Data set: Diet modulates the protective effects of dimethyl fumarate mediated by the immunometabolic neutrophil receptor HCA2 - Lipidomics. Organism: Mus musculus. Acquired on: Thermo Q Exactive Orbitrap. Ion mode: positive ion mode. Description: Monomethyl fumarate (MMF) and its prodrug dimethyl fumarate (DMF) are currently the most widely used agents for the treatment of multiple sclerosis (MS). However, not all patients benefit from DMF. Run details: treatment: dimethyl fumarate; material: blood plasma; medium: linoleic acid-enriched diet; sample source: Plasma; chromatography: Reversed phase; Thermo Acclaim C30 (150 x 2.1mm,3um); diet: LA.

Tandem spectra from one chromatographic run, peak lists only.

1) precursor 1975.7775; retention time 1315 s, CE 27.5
strong (>30%): 305.246 369.353 673.592
medium (5-30%): 147.117 161.133 370.356 371.360 674.596
weak (<5%): 149.133 175.148 189.164 243.212 306.249 372.362

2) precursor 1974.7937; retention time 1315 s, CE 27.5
strong (>30%): 369.353 370.356 371.360 673.592
medium (5-30%): 147.117 149.133 161.133 162.137 175.149 203.181 215.181 243.211 305.246 372.363

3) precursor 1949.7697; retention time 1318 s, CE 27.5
strong (>30%): 305.246 369.353 673.592
medium (5-30%): 147.117 370.356 371.359 674.596
weak (<5%): 135.117 161.133 175.149 243.212 306.250 647.576

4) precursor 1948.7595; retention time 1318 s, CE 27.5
strong (>30%): 305.246 369.353 370.356 371.359 673.592
medium (5-30%): 135.117 147.117 149.133 161.133 162.137 175.149 243.212 259.242 372.363

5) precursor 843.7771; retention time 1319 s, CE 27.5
strong (>30%): 843.778
medium (5-30%): 71.086 91.951 104.068 304.375 565.308 618.135 631.290

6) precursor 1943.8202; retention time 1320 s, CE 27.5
strong (>30%): 369.353
medium (5-30%): 135.117 147.117 161.133 175.149 243.211 370.356
weak (<5%): 149.133 189.164 203.180 233.227 257.227 259.243 287.274

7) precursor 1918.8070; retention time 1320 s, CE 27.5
strong (>30%): 369.353
medium (5-30%): 135.117 147.117 161.133 175.149 243.212 370.356
weak (<5%): 149.133 189.164 203.180 215.180 233.227 257.227 287.274

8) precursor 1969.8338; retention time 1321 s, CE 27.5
strong (>30%): 369.353
medium (5-30%): 147.117 161.133 243.212 370.356
weak (<5%): 149.133 175.149 189.165 203.180 215.180 233.227 257.227 259.243 287.274

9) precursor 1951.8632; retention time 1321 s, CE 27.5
strong (>30%): 369.353 673.592
medium (5-30%): 135.117 147.117 161.133 175.149 243.211 305.246 306.249 370.356 674.595 675.601
weak (<5%): 149.133 259.243

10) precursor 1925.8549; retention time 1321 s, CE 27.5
strong (>30%): 369.353 673.592 674.596
medium (5-30%): 135.117 147.117 161.133 243.212 279.230 305.246 306.249 370.356 647.578 648.579 675.600

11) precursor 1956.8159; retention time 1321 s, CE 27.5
strong (>30%): 305.245 312.290 369.353 673.592 680.637
medium (5-30%): 147.118 161.133 370.355 371.360 647.576 674.593 679.632 681.646 1329.241

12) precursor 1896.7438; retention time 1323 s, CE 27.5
strong (>30%): 279.230 647.576
medium (5-30%): 280.234 369.353 370.357 648.579 688.606
weak (<5%): 135.117 147.117 161.133 320.257 371.361 648.681 689.607

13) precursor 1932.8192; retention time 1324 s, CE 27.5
strong (>30%): 369.353
medium (5-30%): 135.117 147.117 161.133 175.149 189.165 243.212 370.357 383.368 680.635
weak (<5%): 149.133 203.180 257.227 681.640

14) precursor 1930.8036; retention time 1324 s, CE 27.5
strong (>30%): 312.290 369.353 680.636
medium (5-30%): 279.231 370.356 488.083 647.578 648.591 677.929 681.640 947.592 1074.371 1286.110 1580.927

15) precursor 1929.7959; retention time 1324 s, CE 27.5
strong (>30%): 312.290 369.352 647.579 680.636
medium (5-30%): 147.117 279.230 343.506 370.355 436.400 675.616 677.620 694.184 1042.520 1426.660

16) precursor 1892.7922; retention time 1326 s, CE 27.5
strong (>30%): 369.353
medium (5-30%): 135.117 147.117 161.133 175.149 243.211 370.356
weak (<5%): 149.133 189.165 203.180 215.180 233.227 259.243 287.274

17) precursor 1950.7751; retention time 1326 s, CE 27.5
strong (>30%): 305.246 369.352 673.592 674.595
medium (5-30%): 147.117 161.132 306.249 370.357 371.363 647.578 675.604
weak (<5%): 135.117 287.273 701.628

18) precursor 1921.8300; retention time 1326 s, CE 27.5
strong (>30%): 369.353 370.356
medium (5-30%): 135.117 147.117 149.133 161.133 175.148 233.227 243.211 371.364 671.577
weak (<5%): 203.180 259.242 287.274

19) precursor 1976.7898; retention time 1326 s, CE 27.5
strong (>30%): 305.246 369.353 673.590 674.592
medium (5-30%): 306.251 370.356 421.276 487.407 661.036 675.607 701.616 745.251 763.895 1026.249

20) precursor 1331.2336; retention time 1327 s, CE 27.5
strong (>30%): 91.949 305.244 312.290 369.352 673.588 680.632 1031.614 1228.327
medium (5-30%): 147.117 356.090 431.268 633.944 782.850 1213.182

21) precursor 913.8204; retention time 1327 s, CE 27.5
strong (>30%): 91.953 913.815
medium (5-30%): 80.020 86.052 141.917 246.098 281.215 334.985 446.820 522.094 629.551 655.208

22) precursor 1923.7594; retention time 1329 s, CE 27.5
strong (>30%): 305.246 369.353 370.357 673.591
medium (5-30%): 149.133 161.133 279.231 371.364 442.185 623.421 647.575 674.596 848.724 1085.514

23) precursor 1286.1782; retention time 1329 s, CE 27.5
strong (>30%): 91.953 279.230 647.574 661.585
medium (5-30%): 182.973 293.245 369.352 525.743 962.044 985.266 1267.719

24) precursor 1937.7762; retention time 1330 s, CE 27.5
strong (>30%): 305.246 673.591 674.598
medium (5-30%): 147.117 177.032 191.219 279.227 369.353 506.012 642.892 661.594 664.879 949.619 1638.089

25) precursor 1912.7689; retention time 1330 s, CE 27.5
strong (>30%): 142.484 241.100 279.231 356.945 375.858 513.647 586.867 647.577 661.594
medium (5-30%): 139.456 142.585 143.589 144.310

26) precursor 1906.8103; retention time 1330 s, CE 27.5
strong (>30%): 369.353
medium (5-30%): 135.116 149.133 161.132 163.465 245.526 258.235 330.291 370.356 471.972 711.115 769.694

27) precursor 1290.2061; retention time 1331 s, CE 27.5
strong (>30%): 91.953 369.354
medium (5-30%): 95.085 147.117 159.905 322.225 468.133

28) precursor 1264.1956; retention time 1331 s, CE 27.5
strong (>30%): 91.950 91.956 369.352
medium (5-30%): 304.860 314.122 693.627 1238.090

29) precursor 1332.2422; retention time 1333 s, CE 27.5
strong (>30%): 91.953 369.354
medium (5-30%): 135.117 139.877 330.916 368.817

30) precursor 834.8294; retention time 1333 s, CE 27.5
strong (>30%): 69.070 83.086 91.948 91.955 97.102 240.277 243.199 261.135 374.397 716.758 802.244

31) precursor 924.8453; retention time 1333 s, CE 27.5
strong (>30%): 91.954 924.847
medium (5-30%): 210.978 217.059 223.877 261.021 379.819 552.914 595.189

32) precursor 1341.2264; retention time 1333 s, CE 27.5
strong (>30%): 333.278 334.282 369.350 403.902 701.620 702.625
medium (5-30%): 194.935 226.005

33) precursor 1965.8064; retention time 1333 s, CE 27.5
strong (>30%): 278.515 305.249 369.355 449.287 673.591 701.626 1718.488

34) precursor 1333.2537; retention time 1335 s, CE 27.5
strong (>30%): 119.088 175.148 289.963 331.764 369.354 508.105 680.634 801.551
medium (5-30%): 96.000

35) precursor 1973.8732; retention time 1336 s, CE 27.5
strong (>30%): 369.353
medium (5-30%): 147.117 158.140 161.132 216.222 239.572 260.534 370.355 382.941 446.092 556.889 638.728 939.181 1098.200

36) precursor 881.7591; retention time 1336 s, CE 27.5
strong (>30%): 91.948 91.953 449.943 483.121 587.308 881.752
medium (5-30%): 87.886 325.198 420.013 510.959

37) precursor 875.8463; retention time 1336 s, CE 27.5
strong (>30%): 69.070 71.086 83.086 85.101 87.946 91.949 91.954 95.086 212.835 224.767 260.912
medium (5-30%): 97.102 140.003 248.076

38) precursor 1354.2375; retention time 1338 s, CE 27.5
strong (>30%): 333.277 701.624
medium (5-30%): 369.352 675.602
weak (<5%): 161.133 215.830 307.263 370.356 400.062 526.352 750.680

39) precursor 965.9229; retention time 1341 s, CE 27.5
strong (>30%): 81.070 91.950 95.086 135.145 136.096 145.819 560.945
medium (5-30%): 71.093 75.971 84.882 121.955

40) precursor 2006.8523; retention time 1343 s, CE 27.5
strong (>30%): 333.277 701.623
medium (5-30%): 150.306 202.881 290.823 467.471 526.432 1118.745

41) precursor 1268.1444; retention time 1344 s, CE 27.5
strong (>30%): 91.953
medium (5-30%): 138.129 140.872 183.193 342.139 369.353 1268.131

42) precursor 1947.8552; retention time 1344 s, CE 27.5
strong (>30%): 369.353
medium (5-30%): 135.117 147.117 161.133 175.148 351.948 365.009 370.357 377.879 394.862 483.158 495.687 504.988 1343.399

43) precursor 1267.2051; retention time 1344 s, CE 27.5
strong (>30%): 91.952 369.354
medium (5-30%): 121.102 364.782 454.470 462.030 516.580 546.812 570.032 775.757

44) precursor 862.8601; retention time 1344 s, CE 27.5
strong (>30%): 69.070 71.086 83.086 85.102 91.949 97.102 111.117 258.095 265.122 287.108 435.392 467.886 568.845 653.000

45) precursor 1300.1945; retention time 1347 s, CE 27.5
strong (>30%): 91.948 91.955 290.955 1267.915
medium (5-30%): 360.328 388.285 927.932

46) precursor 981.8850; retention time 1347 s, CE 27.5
strong (>30%): 91.953 981.888
medium (5-30%): 89.910 91.947 195.044 204.884 257.770 276.897 630.400 960.854

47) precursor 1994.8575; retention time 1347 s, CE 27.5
strong (>30%): 242.830 261.934 313.261 329.414 369.352 423.023 426.457 465.148 601.888 771.982 1043.770 1084.936 1113.993 1271.105

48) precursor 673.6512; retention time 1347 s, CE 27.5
strong (>30%): 55.055 57.070 69.070 71.086 83.086 91.953 97.101 111.117 129.953 239.295 305.245 508.115

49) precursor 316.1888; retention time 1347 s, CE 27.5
strong (>30%): 316.189
medium (5-30%): 91.950
weak (<5%): 144.888 248.874 260.128

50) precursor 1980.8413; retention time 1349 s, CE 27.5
strong (>30%): 307.262 675.607
medium (5-30%): 139.064 166.092 168.063 254.525 284.216 575.298 795.321 932.451

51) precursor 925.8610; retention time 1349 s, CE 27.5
strong (>30%): 925.860
weak (<5%): 71.086 85.102 91.948 91.954 102.868 102.873 141.959 148.049 439.496

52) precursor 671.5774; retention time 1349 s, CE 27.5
strong (>30%): 91.952 303.231 671.573
medium (5-30%): 60.953 92.891 98.015 133.953 147.118 160.895 369.352 370.357

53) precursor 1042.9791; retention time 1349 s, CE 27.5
strong (>30%): 91.952 95.086 226.952 356.187 385.825 1027.588
medium (5-30%): 108.974 186.179 378.879

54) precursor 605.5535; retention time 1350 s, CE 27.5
strong (>30%): 81.070 83.086 91.951 93.037 95.086 109.101 193.990 354.211

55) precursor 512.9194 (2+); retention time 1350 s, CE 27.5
strong (>30%): 73.533 87.825 88.385 91.951 103.129 181.689 200.606 1001.988

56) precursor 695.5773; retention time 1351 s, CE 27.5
strong (>30%): 91.952 327.229 695.573
medium (5-30%): 101.070 152.813 233.777 297.187 460.035 527.880

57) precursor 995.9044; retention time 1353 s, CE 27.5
strong (>30%): 995.898
medium (5-30%): 91.948 91.954 95.086 489.392 517.426
weak (<5%): 109.102 183.176 366.912 467.408 767.688 773.707 795.726 850.143

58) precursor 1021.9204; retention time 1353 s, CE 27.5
strong (>30%): 1021.912
medium (5-30%): 91.949 91.955 225.223 355.297 511.080 521.456 543.441 588.056 717.670

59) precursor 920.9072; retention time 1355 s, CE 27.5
strong (>30%): 69.070 71.086 83.086 85.101 91.949 91.955 226.952 240.969 376.942
medium (5-30%): 65.992 99.118

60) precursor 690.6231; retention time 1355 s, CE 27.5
strong (>30%): 71.072 73.021 91.948 91.954 283.029 333.218 369.352 391.043
